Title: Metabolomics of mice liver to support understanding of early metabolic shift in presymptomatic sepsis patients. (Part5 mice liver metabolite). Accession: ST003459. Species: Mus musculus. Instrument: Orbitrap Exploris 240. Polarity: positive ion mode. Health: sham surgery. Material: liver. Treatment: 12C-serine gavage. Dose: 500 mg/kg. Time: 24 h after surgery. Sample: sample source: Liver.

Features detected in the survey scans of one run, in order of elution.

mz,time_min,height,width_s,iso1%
499.215,5.34,4.6e5,3,-
154.025,5.34,3.7e5,3,-
288.203,5.34,3.5e5,3,-
430.278,5.34,3.3e5,3,24
136.014,5.34,3.2e5,3,-
385.008,5.34,2.9e5,3,-
154.038,5.34,2.8e5,3,-
468.254,5.34,2.7e5,3,-
451.267,5.34,2.4e5,2,-
408.224,5.34,2.3e5,3,-
244.171,5.34,2.1e5,3,-
297.108,5.35,9.6e5,3,12
300.701,5.35,8.0e5,3,26
637.354,5.35,6.8e5,3,76
311.124,5.35,4.6e5,3,-
293.113,5.35,4.1e5,3,-
417.198,5.35,2.8e5,3,-
331.204,5.35,2.7e5,3,-
337.194,5.35,2.7e5,3,23
292.133,5.35,2.2e5,3,-
359.229,5.35,2.1e5,3,-
279.134,5.36,1.4e6,3,16
201.123,5.36,8.8e5,3,-
723.415,5.36,5.8e5,3,-
425.238,5.36,4.5e5,4,44
235.658,5.36,3.8e5,3,-
583.299,5.36,2.5e5,3,-
352.198,5.37,1.9e6,3,16
441.251,5.37,1.5e6,3,43
276.181,5.37,7.6e5,3,-
373.219,5.37,4.9e5,2,-
389.170,5.37,4.1e5,3,35
421.193,5.37,2.6e5,3,-
388.667,5.37,2.3e5,3,-
416.262,5.37,2.0e5,3,-
332.182,5.37,2.0e5,2,-
303.145,5.39,1.1e6,3,15
596.304,5.39,5.3e5,3,37
269.161,5.39,4.0e5,3,-
332.170,5.39,3.9e5,3,18
250.144,5.39,2.7e5,6,15
354.214,5.39,2.6e5,3,-
591.655,5.39,2.6e5,3,90
136.062,5.39,2.5e5,3,-
590.856,5.39,2.2e5,3,69
488.247,5.39,2.1e5,3,-
368.549,5.39,2.0e5,3,44
509.272,5.40,6.5e5,3,26
230.139,5.40,5.0e5,3,-
298.655,5.40,4.4e5,3,-
403.219,5.40,3.0e5,3,47
150.055,5.40,3.0e5,3,-
359.265,5.41,4.5e5,3,-
584.297,5.41,3.1e5,3,67
380.149,5.41,3.0e5,3,-
376.196,5.41,2.2e5,3,-
411.745,5.42,1.2e6,3,46
485.359,5.42,1.1e6,3,28
399.232,5.42,1.9e5,3,-
76.039,5.43,1.0e6,3,-
146.081,5.43,7.9e5,3,-
278.117,5.43,6.4e5,3,-
144.066,5.43,4.5e5,3,-
282.142,5.43,2.8e5,3,-
494.746,5.44,1.2e6,5,57
235.111,5.44,1.0e6,3,9
631.808,5.44,2.8e5,3,74
298.115,5.44,2.3e5,3,-
441.192,5.44,2.1e5,3,-
167.082,5.44,2.1e5,3,-
393.250,5.44,2.0e5,3,-
503.228,5.44,1.9e5,3,-
430.225,5.45,2.2e6,3,44
147.047,5.45,2.0e6,3,-
104.053,5.45,1.8e6,3,-
334.186,5.45,1.5e6,3,16
268.669,5.45,9.8e5,3,27
241.118,5.45,9.0e5,3,10
199.144,5.45,5.5e5,3,-
443.279,5.45,4.5e5,3,47
340.184,5.45,3.2e5,3,-
276.155,5.45,3.0e5,3,-
365.720,5.45,2.7e5,3,-
259.129,5.45,2.7e5,3,-
490.260,5.45,2.3e5,3,52
300.192,5.45,2.0e5,3,-
201.123,5.45,1.9e5,3,-
546.807,5.45,1.9e5,3,53
288.203,5.46,1.2e6,3,-
281.113,5.46,1.0e6,3,-
465.293,5.46,4.5e5,3,56
358.225,5.46,2.2e5,3,-
401.203,5.46,2.1e5,3,-
451.237,5.48,8.6e5,3,46
551.319,5.48,7.6e5,3,30
265.195,5.48,6.6e5,3,30
361.198,5.48,4.5e5,3,-
247.129,5.48,3.8e5,3,-
501.253,5.49,1.3e6,3,56
489.778,5.49,3.3e5,3,50
339.718,5.49,3.3e5,3,41
340.198,5.49,3.2e5,3,-
252.109,5.49,2.8e5,5,-
239.149,5.49,2.4e5,3,-
414.264,5.49,2.1e5,3,-
326.854,5.49,2.0e5,3,-
252.159,5.50,6.9e5,5,15
370.191,5.50,2.0e5,3,64
267.098,5.51,1.2e6,3,-
288.192,5.51,9.0e5,3,-
432.224,5.51,6.6e5,3,-
274.140,5.51,5.7e5,3,-
133.061,5.51,4.7e5,3,-
120.044,5.51,4.6e5,3,-
310.140,5.51,4.5e5,3,-
554.782,5.51,4.4e5,3,50
667.334,5.51,4.1e5,3,-
354.115,5.51,3.2e5,3,-
320.174,5.51,2.7e5,3,-
296.122,5.51,2.6e5,3,-
598.842,5.51,2.4e5,3,63
402.199,5.51,2.4e5,3,-
439.241,5.51,2.3e5,3,-
375.716,5.51,2.1e5,3,-
196.118,5.52,1.8e6,3,10
215.139,5.52,1.2e6,27,11
157.110,5.52,1.2e6,3,-
219.134,5.52,1.1e6,3,-
274.061,5.52,1.0e6,3,-
231.134,5.52,7.3e5,3,-
303.166,5.52,6.1e5,3,-
401.185,5.52,5.2e5,2,-
156.104,5.52,4.9e5,3,-
387.271,5.52,4.6e5,3,-
137.087,5.52,4.6e5,3,-
394.128,5.52,4.1e5,3,-
664.172,5.52,3.9e5,3,-
543.799,5.52,3.7e5,3,74
484.756,5.52,3.6e5,3,-
459.256,5.52,3.5e5,3,-
325.148,5.52,3.5e5,3,-
214.119,5.52,3.0e5,3,-
175.134,5.52,2.7e5,3,-
542.845,5.52,2.5e5,3,61
138.093,5.52,2.5e5,3,-
402.271,5.52,2.0e5,3,-
502.262,5.53,9.7e5,3,-
187.108,5.53,8.5e5,3,-
524.243,5.53,3.7e5,3,-
126.118,5.53,3.6e5,3,-
570.372,5.53,3.4e5,3,66
159.113,5.53,2.2e5,3,-
456.293,5.53,2.1e5,4,-
380.584,5.53,2.1e5,3,-
276.155,5.54,1.5e6,3,12
104.053,5.54,1.2e6,3,-
529.832,5.54,1.1e6,3,51
360.214,5.54,1.1e6,3,45
298.137,5.54,7.9e5,3,-
544.769,5.54,3.6e5,3,-
689.347,5.54,2.1e5,3,39
348.176,5.54,1.9e5,3,-
307.708,5.55,1.5e6,3,29
251.106,5.55,1.2e6,3,-
667.841,5.55,6.5e5,4,77
171.113,5.55,5.8e5,3,-
280.669,5.55,4.9e5,3,-
130.086,5.55,4.0e5,4,-
334.186,5.55,3.8e5,3,-
395.229,5.55,3.1e5,2,-
606.328,5.55,3.0e5,3,62
710.851,5.55,2.8e5,3,78
474.304,5.55,2.2e5,3,-
669.393,5.55,2.1e5,3,79
268.127,5.55,2.1e5,3,-
389.252,5.55,2.1e5,3,-
446.597,5.55,2.0e5,3,-
233.150,5.56,1.6e6,3,14
421.256,5.56,4.6e5,3,-
331.234,5.56,4.3e5,3,-
542.275,5.56,4.2e5,4,75
246.145,5.56,4.0e5,4,-
317.182,5.56,3.1e5,3,-
407.209,5.56,2.8e5,3,-
209.102,5.56,2.7e5,5,-
134.081,5.56,2.6e5,3,-
157.097,5.56,2.6e5,3,-
682.374,5.56,2.3e5,3,54
485.308,5.58,2.1e6,3,24
369.175,5.58,2.1e6,3,14
188.068,5.58,2.0e6,3,-
149.060,5.58,1.5e6,3,10
266.011,5.58,9.1e5,4,11
131.049,5.58,9.0e5,3,-
550.163,5.58,7.7e5,3,-
385.085,5.58,6.6e5,3,-
103.054,5.58,4.8e5,3,-
549.155,5.58,3.1e5,3,-
650.399,5.58,3.0e5,3,73
375.224,5.58,2.8e5,3,-
